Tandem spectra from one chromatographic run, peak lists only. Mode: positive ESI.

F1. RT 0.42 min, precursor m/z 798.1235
- 160.0755 | 100;
- 161.0795 | 11;
- 177.1021 | 17;
- 178.1058 | 3;
- 622.0292 | 19

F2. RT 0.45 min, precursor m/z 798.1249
- 160.0761 | 100;
- 161.0781 | 14;
- 177.1027 | 17;
- 178.1044 | 3;
- 622.0284 | 25;
- 623.0306 | 4

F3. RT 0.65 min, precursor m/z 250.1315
- 89.0380 | 5;
- 98.0596 | 4;
- 107.0485 | 6;
- 117.0338 | 10;
- 123.0433 | 3;
- 135.0432 | 29;
- 136.0480 | 7;
- 145.0277 | 28;
- 159.0450 | 5;
- 163.0390 | 100;
- 164.0439 | 14;
- 205.0665 | 3;
- 206.0737 | 3;
- 221.0613 | 4;
- 223.0751 | 10;
- 233.0592 | 6

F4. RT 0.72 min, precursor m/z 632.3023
- 89.1075 | 5;
- 163.0386 | 38;
- 164.0425 | 3;
- 234.1130 | 14;
- 251.1390 | 100;
- 252.1427 | 15;
- 467.1878 | 4

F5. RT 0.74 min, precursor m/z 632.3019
- 89.1054 | 4;
- 163.0379 | 44;
- 164.0435 | 5;
- 234.1112 | 14;
- 251.1386 | 100;
- 252.1408 | 14;
- 467.1898 | 13;
- 468.1885 | 4;
- 629.2446 | 5;
- 630.2299 | 4

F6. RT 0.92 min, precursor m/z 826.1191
- 188.0703 | 26;
- 205.0972 | 11;
- 622.0291 | 100;
- 623.0314 | 14

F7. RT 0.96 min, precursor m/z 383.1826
- 135.0481 | 6;
- 145.0311 | 8;
- 146.0619 | 6;
- 150.0912 | 15;
- 163.0394 | 100;
- 164.0407 | 7;
- 167.1174 | 13;
- 188.0701 | 20;
- 204.1245 | 6;
- 205.0946 | 6;
- 234.1093 | 7;
- 329.1516 | 5

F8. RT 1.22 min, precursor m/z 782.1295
- 144.0806 | 100;
- 145.0837 | 12;
- 161.1065 | 18;
- 622.0287 | 21;
- 623.0350 | 5

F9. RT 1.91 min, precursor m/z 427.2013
- 107.0886 | 6;
- 111.0441 | 5;
- 117.0351 | 6;
- 119.0863 | 13;
- 121.0661 | 7;
- 123.0454 | 6;
- 123.0800 | 5;
- 135.0792 | 11;
- 137.0574 | 5;
- 145.0268 | 21;
- 147.0429 | 6;
- 147.0822 | 6;
- 159.0816 | 9;
- 159.1209 | 9;
- 161.0972 | 8;
- 165.0888 | 9;
- 173.1316 | 9;
- 175.0727 | 7;
- 175.1119 | 13;
- 177.0549 | 100;
- 178.0590 | 13;
- 183.1133 | 6;
- 187.1124 | 17;
- 199.1131 | 9;
- 201.1286 | 19;
- 203.1092 | 10;
- 205.1221 | 5;
- 211.1117 | 8;
- 217.1196 | 11;
- 219.1353 | 5;
- 229.1254 | 7;
- 247.1325 | 17;
- 248.1284 | 6;
- 265.1446 | 56;
- 266.1466 | 5;
- 343.1665 | 14

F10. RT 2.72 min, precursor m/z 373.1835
- 203.0524 | 18;
- 373.1828 | 100

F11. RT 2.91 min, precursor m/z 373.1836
- 98.9758 | 2;
- 145.0285 | 13;
- 149.0585 | 2;
- 163.0326 | 2;
- 177.0064 | 3;
- 177.0539 | 30;
- 178.0565 | 2;
- 195.0703 | 5;
- 210.1909 | 2;
- 237.0264 | 2;
- 269.1076 | 2;
- 373.1833 | 100

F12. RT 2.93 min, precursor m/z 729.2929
- 177.0574 | 5;
- 195.0681 | 8;
- 249.0645 | 5;
- 359.1314 | 5;
- 373.1835 | 100;
- 374.1891 | 20;
- 375.1171 | 4;
- 375.1971 | 4;
- 379.1026 | 52;
- 380.1045 | 10;
- 381.1221 | 7;
- 425.1377 | 12;
- 441.1072 | 10

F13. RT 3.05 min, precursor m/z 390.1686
- 84.0451 | 9;
- 100.0786 | 3;
- 123.0431 | 35;
- 130.0505 | 10;
- 137.0580 | 3;
- 155.1155 | 8;
- 163.0395 | 4;
- 165.0557 | 12;
- 167.0135 | 5;
- 179.0152 | 48;
- 180.0202 | 4;
- 203.0186 | 3;
- 221.0292 | 5;
- 222.1131 | 100;
- 223.1162 | 7;
- 252.0701 | 4;
- 278.0836 | 5;
- 285.1248 | 3;
- 292.1033 | 7;
- 293.1833 | 10;
- 310.2153 | 12;
- 311.2201 | 5;
- 336.1906 | 5;
- 342.1842 | 5;
- 349.1586 | 5;
- 350.1889 | 3;
- 366.1860 | 12;
- 368.1749 | 3

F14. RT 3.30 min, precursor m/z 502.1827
- 130.0465 | 4;
- 145.0266 | 3;
- 147.0425 | 7;
- 157.1088 | 3;
- 163.0396 | 3;
- 177.0175 | 13;
- 177.0556 | 13;
- 191.0039 | 4;
- 191.0343 | 98;
- 192.0394 | 10;
- 195.0275 | 4;
- 219.0284 | 100;
- 220.0301 | 11;
- 222.1094 | 7;
- 236.0552 | 61;
- 237.0591 | 5;
- 269.0783 | 4;
- 311.0909 | 69;
- 312.0972 | 13;
- 320.2333 | 3;
- 339.0879 | 36;
- 340.0895 | 11;
- 356.1133 | 30;
- 357.1145 | 5

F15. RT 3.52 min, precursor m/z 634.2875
- 114.1029 | 7;
- 131.1283 | 3;
- 162.0581 | 2;
- 201.0555 | 14;
- 202.0565 | 2;
- 245.0932 | 4;
- 256.0591 | 10;
- 273.0854 | 1;
- 291.0677 | 3;
- 297.1202 | 3;
- 298.1085 | 10;
- 299.1112 | 3;
- 323.0917 | 48;
- 324.0927 | 10;
- 340.1312 | 5;
- 352.1201 | 2;
- 362.1028 | 2;
- 394.1709 | 2;
- 421.1772 | 5;
- 422.1596 | 21;
- 423.1640 | 6;
- 436.1878 | 3;
- 439.1870 | 4;
- 458.1572 | 7;
- 459.1661 | 3;
- 464.1833 | 12;
- 465.1880 | 6;
- 481.2098 | 18;
- 482.2108 | 4;
- 486.1566 | 5;
- 599.2524 | 2;
- 616.2791 | 10;
- 617.2872 | 4;
- 634.2880 | 100

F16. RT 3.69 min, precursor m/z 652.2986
- 115.0880 | 4;
- 131.1278 | 4;
- 135.0814 | 4;
- 145.0312 | 5;
- 157.1085 | 21;
- 162.0590 | 5;
- 175.0391 | 5;
- 177.0549 | 10;
- 201.0575 | 4;
- 222.1120 | 5;
- 273.2200 | 16;
- 274.2255 | 4;
- 288.1311 | 6;
- 305.1630 | 13;
- 306.1718 | 8;
- 307.1764 | 46;
- 308.1780 | 7;
- 311.1120 | 4;
- 325.1087 | 14;
- 396.3019 | 4;
- 412.3229 | 6;
- 443.3182 | 4;
- 460.1827 | 7;
- 461.1833 | 4;
- 472.3381 | 4;
- 500.2504 | 9;
- 501.2516 | 5;
- 592.3843 | 4;
- 634.2919 | 4;
- 635.2947 | 4;
- 652.2966 | 100

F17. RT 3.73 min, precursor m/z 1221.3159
- 303.0501 | 100;
- 304.0527 | 16;
- 465.1027 | 16;
- 466.1064 | 3

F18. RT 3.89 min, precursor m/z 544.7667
- 85.0290 | 4;
- 97.0285 | 4;
- 100.0756 | 3;
- 115.0394 | 5;
- 127.0372 | 6;
- 133.0488 | 4;
- 145.0484 | 10;
- 156.1036 | 4;
- 161.1330 | 12;
- 163.0617 | 3;
- 177.0549 | 4;
- 255.2111 | 12;
- 273.2226 | 13;
- 274.2238 | 4;
- 430.3321 | 26;
- 431.3361 | 11;
- 435.2700 | 8;
- 448.3402 | 20;
- 449.3459 | 8;
- 457.2059 | 41;
- 457.7083 | 21;
- 458.2120 | 10;
- 512.2472 | 4;
- 526.7574 | 5;
- 535.7606 | 100;
- 536.2648 | 60;
- 536.7648 | 18;
- 537.2618 | 5;
- 544.7679 | 9

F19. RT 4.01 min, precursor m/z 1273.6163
- 1030.5215 | 6;
- 1031.5247 | 3;
- 1048.5319 | 4;
- 1090.5428 | 6;
- 1091.5452 | 3;
- 1210.5859 | 30;
- 1211.5890 | 19;
- 1212.5918 | 7;
- 1270.6071 | 100;
- 1271.6104 | 75;
- 1273.6161 | 8

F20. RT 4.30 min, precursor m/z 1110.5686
- 127.0368 | 4;
- 145.0490 | 9;
- 149.0952 | 9;
- 163.0576 | 10;
- 255.2073 | 5;
- 273.2222 | 6;
- 295.1003 | 3;
- 325.1128 | 6;
- 414.3378 | 9;
- 474.3586 | 8;
- 492.2044 | 5;
- 576.3882 | 26;
- 577.3950 | 11;
- 636.4122 | 46;
- 637.4161 | 16;
- 638.4163 | 4;
- 1030.5264 | 3;
- 1032.5363 | 75;
- 1033.5392 | 39;
- 1034.5430 | 10;
- 1048.5299 | 11;
- 1049.5295 | 9;
- 1050.5356 | 3;
- 1074.5459 | 4;
- 1090.5533 | 4;
- 1092.5575 | 100;
- 1093.5618 | 58;
- 1094.5630 | 20;
- 1095.5641 | 4;
- 1108.5516 | 26;
- 1110.5574 | 5

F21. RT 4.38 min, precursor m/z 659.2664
- 136.0759 | 4;
- 162.0564 | 5;
- 177.0566 | 13;
- 201.0541 | 7;
- 259.0947 | 3;
- 265.0850 | 7;
- 270.1161 | 10;
- 271.1131 | 4;
- 293.0793 | 9;
- 299.0902 | 7;
- 307.0968 | 15;
- 319.0588 | 5;
- 322.1126 | 4;
- 323.0970 | 12;
- 324.0936 | 5;
- 324.1269 | 3;
- 325.1070 | 44;
- 326.1118 | 7;
- 335.0922 | 6;
- 351.0866 | 100;
- 352.0909 | 22;
- 353.0945 | 5;
- 354.1329 | 5;
- 355.1537 | 4;
- 362.1034 | 7;
- 380.1129 | 22;
- 381.1191 | 5;
- 460.1729 | 11;
- 461.1735 | 4;
- 474.1701 | 4;
- 486.1537 | 25;
- 487.1576 | 9;
- 488.1643 | 5;
- 621.2258 | 3;
- 656.2526 | 7;
- 657.2590 | 4

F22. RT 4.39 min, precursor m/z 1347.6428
- 163.0604 | 4;
- 273.2221 | 4;
- 295.1025 | 6;
- 325.1129 | 4;
- 413.3057 | 4;
- 415.3215 | 100;
- 416.3251 | 29;
- 417.3345 | 17;
- 418.3400 | 4;
- 577.3743 | 15;
- 578.3776 | 5;
- 579.3882 | 4

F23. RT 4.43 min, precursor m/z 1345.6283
- 163.0598 | 5;
- 273.2219 | 6;
- 295.1030 | 7;
- 325.1116 | 6;
- 401.3435 | 9;
- 415.3215 | 100;
- 416.3249 | 29;
- 417.3333 | 11;
- 418.3365 | 3;
- 419.3511 | 5;
- 577.3757 | 13;
- 578.3767 | 5;
- 579.3855 | 3

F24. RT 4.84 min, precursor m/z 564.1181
- 123.0448 | 5;
- 147.0442 | 20;
- 153.0176 | 41;
- 154.0205 | 5;
- 184.0715 | 5;
- 273.0742 | 100;
- 274.0783 | 20;
- 295.0569 | 31;
- 305.0318 | 5;
- 311.0213 | 10;
- 323.0449 | 11;
- 329.0309 | 24;
- 330.0337 | 6;
- 347.0439 | 50;
- 348.0462 | 7;
- 365.0558 | 47;
- 366.0573 | 7;
- 519.2561 | 10;
- 559.1023 | 5

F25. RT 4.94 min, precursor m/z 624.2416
- 477.9894 | 5;
- 540.0057 | 10;
- 558.0154 | 4;
- 622.0287 | 100

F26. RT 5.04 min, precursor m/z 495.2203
- 119.0853 | 6;
- 121.0649 | 3;
- 133.1024 | 9;
- 175.1505 | 11;
- 203.0525 | 4;
- 245.0624 | 9;
- 287.0352 | 5;
- 289.0528 | 100;
- 290.0569 | 9;
- 463.1923 | 14;
- 464.1932 | 4;
- 495.2236 | 7

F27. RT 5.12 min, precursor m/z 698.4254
- 149.0979 | 7;
- 159.1164 | 4;
- 161.1331 | 6;
- 222.1132 | 3;
- 255.2127 | 22;
- 256.2173 | 6;
- 273.2213 | 5;
- 435.2752 | 21;
- 436.2813 | 4;
- 547.3643 | 14;
- 548.3695 | 4;
- 558.3753 | 7;
- 559.3776 | 4;
- 576.3890 | 100;
- 577.3934 | 44;
- 578.3970 | 5;
- 680.4164 | 5;
- 681.4252 | 3;
- 695.3633 | 6;
- 698.4260 | 46

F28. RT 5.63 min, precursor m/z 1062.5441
- 142.0872 | 4;
- 145.0475 | 6;
- 163.0622 | 7;
- 255.2109 | 8;
- 273.2211 | 76;
- 274.2265 | 17;
- 295.1086 | 4;
- 435.2697 | 7;
- 436.2789 | 4;
- 444.3475 | 100;
- 445.3494 | 37;
- 446.3535 | 4;
- 606.4023 | 26;
- 607.4161 | 4;
- 608.4068 | 3

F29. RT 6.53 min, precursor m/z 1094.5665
- 241.0631 | 6;
- 313.2745 | 15;
- 319.1685 | 6;
- 333.1272 | 6;
- 351.1359 | 7;
- 369.1508 | 5;
- 440.1834 | 12;
- 649.4468 | 19;
- 650.4457 | 7;
- 665.4094 | 6;
- 681.4171 | 26;
- 682.4232 | 9;
- 683.4149 | 7;
- 770.4648 | 100;
- 771.4682 | 38;
- 772.4604 | 22;
- 932.5157 | 36;
- 933.5253 | 28;
- 934.5161 | 8;
- 1094.5752 | 25

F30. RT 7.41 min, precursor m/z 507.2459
- 124.9380 | 16;
- 170.9792 | 36;
- 171.9867 | 3;
- 227.0051 | 15;
- 325.2101 | 7;
- 461.2089 | 12;
- 507.2475 | 100

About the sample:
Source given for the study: food metagenome
Instrument: maXis
Material: tomato
Method: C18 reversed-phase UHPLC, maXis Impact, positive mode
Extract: ethanol
Study: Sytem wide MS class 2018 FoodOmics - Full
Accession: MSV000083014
